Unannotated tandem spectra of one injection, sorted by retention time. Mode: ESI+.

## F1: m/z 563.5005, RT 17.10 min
57.071 | 46
69.070 | 42
71.086 | 50
81.070 | 54
83.086 | 52
85.101 | 37
95.086 | 72
97.101 | 48
109.101 | 45
563.499 | 100

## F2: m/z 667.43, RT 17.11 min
513.301 | 37
514.305 | 13
597.432 | 12
598.436 | 10
599.446 | 100
600.450 | 38
601.452 | 3
621.427 | 9
622.430 | 4

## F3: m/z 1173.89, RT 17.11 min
513.301 | 46
514.305 | 10
595.416 | 7
596.419 | 4
597.431 | 100
598.435 | 35
599.446 | 61
600.450 | 8

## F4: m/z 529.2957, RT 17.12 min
95.086 | 1
107.967 | 13
192.943 | 4
277.921 | 1
339.287 | 1
367.244 | 1
512.437 | 1
527.281 | 3
527.398 | 3
529.296 | 100

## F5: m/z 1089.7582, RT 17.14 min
513.301 | 100
514.305 | 26
597.431 | 18
598.434 | 10
599.446 | 49
600.450 | 17

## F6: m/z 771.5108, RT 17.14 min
195.002 | 100
577.516 | 9
578.521 | 4
599.442 | 21
600.448 | 16
601.453 | 4

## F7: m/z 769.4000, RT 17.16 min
195.002 | 26
513.301 | 36
514.305 | 14
515.307 | 3
578.519 | 7
597.430 | 9
598.431 | 7
599.446 | 100
600.450 | 38
601.451 | 4

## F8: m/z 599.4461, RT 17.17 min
513.302 | 5
514.305 | 2
597.431 | 16
599.446 | 100

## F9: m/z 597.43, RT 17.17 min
92.039 | 1
435.381 | 2
513.301 | 15
514.305 | 3
595.416 | 9
597.431 | 100

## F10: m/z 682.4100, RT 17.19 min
513.301 | 87
514.304 | 15
595.416 | 7
596.418 | 5
597.431 | 84
598.434 | 32
599.446 | 100

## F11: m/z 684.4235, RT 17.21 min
513.301 | 16
514.304 | 6
597.431 | 10
598.435 | 7
599.446 | 100
600.450 | 41

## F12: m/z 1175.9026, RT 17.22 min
513.301 | 5
597.431 | 26
598.435 | 15
599.446 | 100
600.450 | 31

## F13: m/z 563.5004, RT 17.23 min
57.071 | 35
69.070 | 33
71.086 | 41
81.070 | 53
83.086 | 43
85.101 | 32
95.086 | 68
97.101 | 33
109.101 | 40
563.502 | 100

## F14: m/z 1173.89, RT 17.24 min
513.302 | 8
595.417 | 4
597.431 | 100
598.434 | 32
599.446 | 58
600.450 | 7

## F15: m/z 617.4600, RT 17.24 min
81.070 | 2
83.086 | 2
95.086 | 3
107.967 | 59
109.101 | 2
192.944 | 24
277.921 | 24
362.898 | 5
615.440 | 17
617.458 | 100

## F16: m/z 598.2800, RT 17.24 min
92.039 | 14
435.379 | 20
437.394 | 18
513.301 | 100
514.303 | 30
596.420 | 27

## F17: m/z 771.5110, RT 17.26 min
195.002 | 100
577.517 | 9
578.520 | 4
599.440 | 16
600.446 | 14
601.450 | 4

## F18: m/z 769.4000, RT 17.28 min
195.002 | 37
513.301 | 15
514.304 | 6
577.518 | 5
578.520 | 9
597.428 | 7
598.432 | 6
599.446 | 100
600.450 | 38
601.453 | 4

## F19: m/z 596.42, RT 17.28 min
57.071 | 4
85.101 | 5
89.060 | 14
97.101 | 4
107.967 | 4
133.085 | 9
433.366 | 4
435.379 | 21
513.302 | 100
596.420 | 82

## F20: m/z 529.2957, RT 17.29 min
107.967 | 35
192.944 | 11
277.921 | 3
377.060 | 1
512.440 | 2
527.276 | 4
527.394 | 5
529.296 | 100

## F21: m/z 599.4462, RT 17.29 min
92.046 | 1
513.303 | 2
514.306 | 1
597.431 | 13
599.446 | 100

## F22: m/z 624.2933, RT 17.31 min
539.317 | 100
540.320 | 33

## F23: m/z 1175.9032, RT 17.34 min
597.431 | 21
598.435 | 13
599.446 | 100
600.450 | 30

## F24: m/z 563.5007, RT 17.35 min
57.071 | 39
69.070 | 31
71.086 | 43
81.070 | 47
83.086 | 49
85.101 | 30
95.086 | 69
97.101 | 33
109.101 | 41
563.501 | 100

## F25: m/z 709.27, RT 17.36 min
73.029 | 9
369.790 | 4
539.317 | 100
540.320 | 33

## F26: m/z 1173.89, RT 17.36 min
513.301 | 3
595.414 | 5
597.431 | 100
598.434 | 32
599.446 | 62
600.450 | 9

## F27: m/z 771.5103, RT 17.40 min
195.002 | 100
196.005 | 3
577.517 | 9
578.518 | 4
599.439 | 13
600.445 | 12
601.450 | 3

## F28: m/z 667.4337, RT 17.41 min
107.967 | 4
597.430 | 10
598.434 | 7
599.446 | 100
600.450 | 39
621.428 | 9
622.430 | 4

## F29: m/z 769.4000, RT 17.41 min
107.967 | 5
195.002 | 43
513.302 | 6
577.514 | 6
578.519 | 10
579.521 | 4
597.423 | 5
598.435 | 5
599.445 | 100
600.450 | 36

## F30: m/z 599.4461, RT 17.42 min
437.393 | 1
513.302 | 1
597.431 | 13
599.446 | 100

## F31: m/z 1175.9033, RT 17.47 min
597.432 | 22
598.435 | 12
599.446 | 100
600.450 | 30

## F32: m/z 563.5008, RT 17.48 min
57.071 | 35
69.070 | 38
71.086 | 41
81.070 | 49
83.086 | 51
85.102 | 26
95.086 | 60
97.101 | 37
109.101 | 40
563.501 | 100

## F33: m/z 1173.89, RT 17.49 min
595.416 | 4
597.431 | 100
598.435 | 32
599.447 | 62
600.450 | 8

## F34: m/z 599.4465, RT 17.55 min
92.040 | 1
597.431 | 12
599.446 | 100

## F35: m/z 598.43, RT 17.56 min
89.060 | 2
107.967 | 2
206.131 | 1
277.320 | 2
435.380 | 2
437.391 | 5
513.301 | 3
539.314 | 3
596.423 | 5
598.434 | 100

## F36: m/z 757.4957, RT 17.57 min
195.002 | 100
563.501 | 11
564.506 | 5
585.482 | 3

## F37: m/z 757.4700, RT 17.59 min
195.002 | 100
196.005 | 3
563.500 | 12
564.505 | 4
585.481 | 4
757.471 | 35

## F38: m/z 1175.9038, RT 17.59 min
539.318 | 3
597.431 | 22
598.435 | 12
599.446 | 100
600.450 | 32

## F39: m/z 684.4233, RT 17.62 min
539.317 | 16
540.319 | 11
541.322 | 3
597.431 | 9
598.434 | 6
599.446 | 100
600.450 | 36

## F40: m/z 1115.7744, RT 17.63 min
539.317 | 100
540.320 | 29
597.431 | 8
598.435 | 5
599.446 | 37
600.450 | 12

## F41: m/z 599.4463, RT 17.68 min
92.046 | 1
145.100 | 1
597.431 | 12
599.446 | 100

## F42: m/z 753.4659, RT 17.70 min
119.085 | 8
145.101 | 6
187.057 | 100
188.061 | 5
563.501 | 30
564.505 | 14
589.399 | 31
590.403 | 15
599.445 | 8
753.467 | 7

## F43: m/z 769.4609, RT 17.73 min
187.057 | 100
195.002 | 68
577.519 | 11
578.520 | 13
599.446 | 80
600.450 | 36
605.394 | 63
606.398 | 28
607.413 | 11
769.461 | 58

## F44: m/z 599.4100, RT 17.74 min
107.967 | 6
145.100 | 7
157.100 | 7
597.431 | 100

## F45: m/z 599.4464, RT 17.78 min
92.040 | 1
107.967 | 1
597.431 | 11
599.447 | 100

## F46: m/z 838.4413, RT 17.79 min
107.967 | 9
119.085 | 6
145.101 | 6
187.057 | 100
483.322 | 6
589.399 | 48
590.402 | 22
599.447 | 9
753.466 | 24
754.469 | 12

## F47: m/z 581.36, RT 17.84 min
81.070 | 4
95.086 | 5
109.101 | 5
119.085 | 6
121.101 | 4
133.101 | 5
145.101 | 6
159.116 | 4
221.153 | 5
581.361 | 100

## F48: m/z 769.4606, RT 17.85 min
107.967 | 9
187.057 | 100
195.002 | 71
578.521 | 15
599.446 | 81
600.450 | 36
605.394 | 69
606.399 | 29
623.401 | 10
769.460 | 59

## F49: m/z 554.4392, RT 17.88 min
123.117 | 22
283.262 | 10
300.289 | 3
340.319 | 100
341.323 | 24
366.334 | 4
554.440 | 27

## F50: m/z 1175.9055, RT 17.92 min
597.432 | 21
598.436 | 11
599.447 | 100
600.450 | 29

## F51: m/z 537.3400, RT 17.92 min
89.060 | 2
107.967 | 1
133.086 | 1
167.054 | 1
239.148 | 1
246.229 | 1
299.060 | 2
338.275 | 1
494.388 | 1
537.337 | 100

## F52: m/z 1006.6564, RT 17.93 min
187.057 | 45
321.132 | 41
377.195 | 53
415.173 | 81
469.184 | 42
487.194 | 98
543.256 | 40
599.319 | 41
635.247 | 100
653.257 | 41

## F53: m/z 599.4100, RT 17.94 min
107.967 | 7
597.431 | 100

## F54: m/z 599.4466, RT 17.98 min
92.039 | 1
107.967 | 1
597.431 | 12
599.447 | 100

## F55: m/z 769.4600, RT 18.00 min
107.967 | 10
187.057 | 24
195.002 | 62
577.518 | 9
578.519 | 12
599.446 | 100
600.449 | 38
605.394 | 15
606.397 | 9
769.463 | 17

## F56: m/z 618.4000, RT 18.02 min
107.967 | 47
192.944 | 18
267.122 | 98
268.125 | 15
277.921 | 20
323.184 | 100
324.187 | 21
415.173 | 47
471.236 | 29
527.298 | 30

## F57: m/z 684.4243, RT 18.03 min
107.967 | 7
277.921 | 4
597.431 | 11
598.436 | 8
599.447 | 100
600.450 | 37

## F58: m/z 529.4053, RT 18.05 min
59.061 | 2
107.967 | 49
165.090 | 3
192.944 | 16
217.122 | 3
277.921 | 3
512.436 | 3
527.318 | 22
527.389 | 2
529.408 | 100

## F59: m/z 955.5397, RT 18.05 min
107.967 | 32
277.920 | 39
362.898 | 30
555.186 | 100
556.187 | 48
572.187 | 38
617.222 | 50
627.206 | 71
628.208 | 39
645.217 | 52

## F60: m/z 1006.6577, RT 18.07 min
321.132 | 53
377.194 | 61
415.173 | 76
469.183 | 43
471.236 | 42
487.194 | 93
527.299 | 38
543.257 | 40
599.320 | 40
635.246 | 100

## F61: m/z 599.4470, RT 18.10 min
107.967 | 2
597.432 | 20
599.446 | 100

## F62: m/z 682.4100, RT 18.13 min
107.967 | 7
173.078 | 4
597.431 | 100
598.435 | 39
599.446 | 41

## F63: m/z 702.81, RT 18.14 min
75.044 | 8
107.967 | 100
192.944 | 41
223.062 | 6
226.951 | 5
277.921 | 70
299.060 | 6
355.068 | 12
362.898 | 22
563.502 | 10

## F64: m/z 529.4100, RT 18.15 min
59.061 | 1
107.967 | 24
192.944 | 8
277.921 | 2
512.438 | 2
527.320 | 1
527.395 | 1
529.407 | 100

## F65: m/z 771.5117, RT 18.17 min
107.967 | 4
195.002 | 100
196.006 | 3
515.318 | 16
516.322 | 6
577.517 | 9
578.521 | 4
599.437 | 10
600.445 | 9

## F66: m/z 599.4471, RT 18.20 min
107.967 | 1
515.317 | 40
516.321 | 8
597.431 | 30
599.446 | 100

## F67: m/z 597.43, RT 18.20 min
107.967 | 1
437.394 | 1
595.414 | 2
597.431 | 100

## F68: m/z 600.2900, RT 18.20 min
107.967 | 4
515.317 | 100
516.320 | 34
598.435 | 35

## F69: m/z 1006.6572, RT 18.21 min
321.131 | 28
377.194 | 32
415.173 | 43
469.184 | 20
471.235 | 22
487.194 | 48
515.317 | 100
543.256 | 21
599.318 | 21
635.246 | 51

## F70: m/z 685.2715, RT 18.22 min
515.317 | 100
516.320 | 31
598.435 | 7
599.446 | 31
600.450 | 12

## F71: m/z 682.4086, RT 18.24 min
107.967 | 5
173.078 | 4
515.317 | 30
516.320 | 7
597.431 | 100
598.434 | 38
599.446 | 31

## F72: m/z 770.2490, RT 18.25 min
107.967 | 4
195.002 | 65
515.317 | 100
516.320 | 33
517.322 | 3
577.516 | 8
598.433 | 6
599.441 | 22
600.448 | 9
601.453 | 3

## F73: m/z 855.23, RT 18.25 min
107.967 | 5
277.920 | 4
515.317 | 100
516.320 | 32
517.322 | 3
598.434 | 6
599.446 | 22
600.449 | 9
853.581 | 3

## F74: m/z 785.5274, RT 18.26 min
107.967 | 14
192.944 | 7
195.002 | 100
196.005 | 3
277.921 | 11
362.897 | 5
515.318 | 5
591.530 | 8
592.538 | 3

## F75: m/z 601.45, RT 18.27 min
107.967 | 3
515.317 | 77
516.320 | 27
517.323 | 6
599.446 | 100
601.454 | 22

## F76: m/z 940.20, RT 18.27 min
107.967 | 10
192.944 | 6
277.921 | 10
362.899 | 5
515.317 | 100
516.320 | 29
598.436 | 9
599.446 | 31
600.449 | 12
601.451 | 3

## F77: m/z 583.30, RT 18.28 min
89.060 | 5
107.967 | 14
133.086 | 4
226.951 | 4
243.941 | 5
327.196 | 4
515.317 | 100
516.320 | 31
581.275 | 27
581.364 | 12

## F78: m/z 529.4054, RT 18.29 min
107.967 | 11
192.943 | 4
277.921 | 1
512.438 | 1
527.388 | 1
529.405 | 100

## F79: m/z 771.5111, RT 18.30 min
107.967 | 4
195.002 | 100
515.317 | 34
516.320 | 13
577.516 | 10
578.520 | 4
599.436 | 10
600.444 | 8

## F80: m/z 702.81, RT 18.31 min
107.967 | 100
192.944 | 42
223.062 | 12
226.951 | 6
277.921 | 68
299.061 | 10
355.069 | 19
359.028 | 6
362.898 | 27
563.500 | 9

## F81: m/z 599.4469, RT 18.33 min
107.967 | 3
192.944 | 1
277.921 | 1
515.317 | 12
516.319 | 2
597.431 | 27
599.446 | 100

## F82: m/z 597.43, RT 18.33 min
107.967 | 1
173.078 | 1
435.379 | 1
595.415 | 3
597.431 | 100

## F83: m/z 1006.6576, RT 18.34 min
321.132 | 54
377.194 | 63
415.173 | 75
469.184 | 38
471.236 | 45
487.194 | 89
543.257 | 43
599.318 | 42
635.246 | 100
653.257 | 37

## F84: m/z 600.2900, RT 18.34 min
107.967 | 20
109.101 | 5
192.944 | 7
277.920 | 5
515.317 | 73
516.320 | 19
598.435 | 100

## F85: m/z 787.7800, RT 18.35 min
107.967 | 87
184.072 | 4
192.944 | 39
195.002 | 100
196.006 | 6
277.921 | 82
362.898 | 44
447.877 | 6
592.537 | 7
617.545 | 5

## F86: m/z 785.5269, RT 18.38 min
107.967 | 22
192.944 | 9
195.002 | 100
196.005 | 4
277.921 | 16
362.898 | 7
591.532 | 8
592.536 | 4

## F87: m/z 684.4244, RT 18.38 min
107.967 | 17
192.944 | 6
260.931 | 6
277.920 | 8
515.317 | 26
516.320 | 5
597.431 | 24
598.435 | 16
599.446 | 100
600.450 | 38

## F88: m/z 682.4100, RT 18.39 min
107.967 | 14
173.078 | 13
192.943 | 5
277.920 | 5
515.317 | 4
563.502 | 4
597.431 | 100
598.435 | 36
599.446 | 60
613.427 | 3

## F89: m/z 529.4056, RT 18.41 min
107.967 | 13
192.943 | 3
277.921 | 1
529.405 | 100

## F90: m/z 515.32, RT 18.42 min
107.967 | 25
158.963 | 1
175.953 | 3
192.944 | 7
226.950 | 3
260.931 | 5
277.921 | 4
513.294 | 2
513.365 | 2
515.317 | 100

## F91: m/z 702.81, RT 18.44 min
107.967 | 100
192.944 | 42
226.950 | 5
227.200 | 7
277.921 | 69
362.898 | 22
563.501 | 6

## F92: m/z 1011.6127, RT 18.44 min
107.967 | 5
192.943 | 1
219.173 | 1
277.920 | 7
335.878 | 1
354.841 | 1
362.899 | 3
599.445 | 2
1009.594 | 9
1011.612 | 100

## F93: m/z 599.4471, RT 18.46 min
107.967 | 4
109.101 | 2
173.078 | 1
175.954 | 1
192.944 | 1
260.931 | 1
277.922 | 1
515.317 | 3
597.431 | 14
599.447 | 100

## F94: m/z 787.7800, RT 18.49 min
107.967 | 100
192.944 | 43
195.002 | 82
196.005 | 5
243.941 | 5
277.921 | 80
362.898 | 47
447.875 | 7
592.533 | 5
617.551 | 6

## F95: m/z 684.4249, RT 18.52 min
107.967 | 20
192.944 | 7
260.931 | 8
277.921 | 9
515.317 | 40
516.321 | 7
597.431 | 9
598.434 | 7
599.447 | 100
600.450 | 39

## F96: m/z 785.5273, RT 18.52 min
107.967 | 25
192.944 | 12
195.002 | 100
196.006 | 4
277.921 | 20
362.898 | 8
591.533 | 8
592.533 | 4

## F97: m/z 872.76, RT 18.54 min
107.967 | 50
192.944 | 21
277.921 | 55
362.898 | 43
533.252 | 56
534.256 | 24
592.265 | 44
593.272 | 100
594.275 | 49
595.282 | 10

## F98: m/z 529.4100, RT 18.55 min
107.967 | 50
192.944 | 17
277.921 | 5
512.441 | 2
527.389 | 3
529.406 | 100

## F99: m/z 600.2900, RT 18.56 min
107.967 | 9
109.101 | 18
127.112 | 4
192.944 | 3
515.317 | 100
516.320 | 29
598.435 | 17

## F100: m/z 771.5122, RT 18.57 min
107.967 | 7
195.002 | 97
277.921 | 4
515.317 | 100
516.320 | 40
517.323 | 11
577.517 | 10
578.520 | 4
599.447 | 6
600.444 | 6

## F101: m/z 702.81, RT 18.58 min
107.967 | 100
192.944 | 43
226.950 | 7
243.940 | 3
277.921 | 63
355.068 | 5
362.898 | 23
515.317 | 9
563.502 | 6

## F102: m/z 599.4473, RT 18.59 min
515.317 | 100
516.320 | 22
597.431 | 7
599.447 | 53

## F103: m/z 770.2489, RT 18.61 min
195.002 | 16
515.317 | 100
516.320 | 33
517.323 | 3
599.440 | 3

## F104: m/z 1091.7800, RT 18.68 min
515.317 | 100
516.320 | 14
599.446 | 11
600.449 | 3

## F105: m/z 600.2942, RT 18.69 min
515.317 | 100
516.320 | 32

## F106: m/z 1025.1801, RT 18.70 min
107.967 | 11
192.944 | 5
277.921 | 11
362.898 | 8
515.317 | 100
516.320 | 33
517.321 | 4
599.451 | 4

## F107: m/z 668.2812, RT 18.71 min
107.968 | 6
515.317 | 100
516.320 | 29
599.446 | 22
600.451 | 10

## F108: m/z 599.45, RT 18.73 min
107.967 | 3
515.317 | 100
516.320 | 20
597.432 | 8
599.447 | 59

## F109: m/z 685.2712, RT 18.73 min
107.967 | 3
515.317 | 100
516.320 | 31
599.447 | 12
600.450 | 5

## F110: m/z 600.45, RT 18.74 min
107.967 | 4
515.317 | 100
516.320 | 32
517.324 | 4
598.434 | 3
600.450 | 28

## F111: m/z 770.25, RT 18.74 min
107.967 | 4
195.002 | 37
277.920 | 3
515.317 | 100
516.320 | 33
577.517 | 5
599.441 | 9
600.450 | 5

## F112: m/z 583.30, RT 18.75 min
107.967 | 10
515.317 | 100
516.320 | 32
581.275 | 13
581.364 | 3

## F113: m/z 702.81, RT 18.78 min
107.967 | 100
192.944 | 39
226.951 | 7
243.941 | 5
277.921 | 66
355.067 | 9
362.898 | 26
515.316 | 3
563.502 | 3

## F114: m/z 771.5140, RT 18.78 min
107.967 | 8
195.002 | 100
277.920 | 6
515.317 | 72
516.321 | 30
517.324 | 7
577.517 | 9
578.521 | 4
599.450 | 6
600.445 | 6

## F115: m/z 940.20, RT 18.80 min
107.967 | 11
192.943 | 5
226.950 | 5
277.921 | 14
362.898 | 10
515.317 | 100
516.320 | 34
599.446 | 22
600.449 | 10
627.201 | 6

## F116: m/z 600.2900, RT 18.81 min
107.967 | 14
192.944 | 5
260.930 | 4
277.922 | 4
515.317 | 100
516.320 | 30
598.435 | 14

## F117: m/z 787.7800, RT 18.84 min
107.967 | 100
192.944 | 42
195.002 | 83
226.951 | 6
243.941 | 10
277.921 | 86
362.898 | 48
515.317 | 6
592.536 | 6
786.147 | 6

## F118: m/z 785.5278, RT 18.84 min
107.967 | 28
192.944 | 15
195.002 | 100
196.005 | 3
277.921 | 19
362.898 | 9
515.319 | 4
591.532 | 8
592.534 | 3
613.519 | 3

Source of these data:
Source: Nostoc punctiforme
Acquired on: Q Exactive
Preparation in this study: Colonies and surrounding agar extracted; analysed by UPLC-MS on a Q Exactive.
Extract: colony and surrounding agar
Strain: ATCC 29133 (PCC 73102)
Genotype: pks2 knockout
Data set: Nostoc punctiforme ATCC 29133
Repository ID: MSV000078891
